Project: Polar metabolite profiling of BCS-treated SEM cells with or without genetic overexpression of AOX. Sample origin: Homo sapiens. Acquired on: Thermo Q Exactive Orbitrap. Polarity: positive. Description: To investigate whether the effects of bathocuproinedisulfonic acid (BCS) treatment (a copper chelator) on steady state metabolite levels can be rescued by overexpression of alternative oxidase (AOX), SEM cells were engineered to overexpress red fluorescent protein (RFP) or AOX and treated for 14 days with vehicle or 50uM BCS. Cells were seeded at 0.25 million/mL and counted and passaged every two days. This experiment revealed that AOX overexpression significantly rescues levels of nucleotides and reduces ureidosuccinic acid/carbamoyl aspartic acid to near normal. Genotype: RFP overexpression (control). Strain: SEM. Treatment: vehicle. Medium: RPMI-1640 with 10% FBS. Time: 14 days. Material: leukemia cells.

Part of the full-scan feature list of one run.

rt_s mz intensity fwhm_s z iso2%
1086 129.957 3.4e6 31 - -
1086 252.928 2.9e6 29 - -
1086 782.768 2.3e6 23 - -
1086 341.883 1.8e6 26 - -
1086 212.936 1.6e6 29 - -
1086 634.815 1.2e6 20 - -
1086 499.827 9.4e5 19 - -
1086 729.787 8.6e5 19 - -
1086 594.800 8.1e5 22 - -
1086 897.751 6.8e5 19 - -
1086 813.769 6.4e5 23 - -
1086 811.797 6.2e5 23 - -
1088 561.825 8.0e5 22 - -
1088 488.840 6.4e5 22 - -
1088 128.991 6.3e5 25 - -
1088 466.839 6.2e5 23 - -
1089 928.754 1.7e6 23 - -
1091 128.949 1.8e6 29 - -
1095 114.091 8.3e5 38 - -
1097 74.096 1.1e6 107 - -
1102 144.927 9.2e6 6 - -
1102 118.086 1.4e6 32 - -
1105 290.883 2.3e6 12 1 6
1105 356.854 1.2e6 12 1 5
1105 396.846 8.3e5 11 - -
1107 250.891 3.3e6 11 1 7
1109 144.927 1.6e7 9 1 6
1109 184.920 1.9e6 11 - -
1110 306.857 9.2e5 11 - -
1112 78.955 1.7e6 18 - -
1112 266.865 1.5e6 12 - -
1112 135.101 6.0e5 869 - -
1113 200.894 9.5e5 12 - -
1115 160.901 1.0e7 19 1 15
1115 282.839 1.1e6 14 1 23
1118 216.867 6.9e5 17 - -
1119 94.929 3.2e6 11 - -
1119 298.812 9.9e5 22 1 26
1122 176.875 7.7e6 20 1 22
1133 171.149 8.3e5 70 - -
1138 144.927 3.4e6 6 - -
1138 128.953 2.5e6 6 - -
1157 128.953 1.4e6 52 - -
1186 118.086 1.4e6 78 - -
1188 212.095 1.4e6 100 1 -
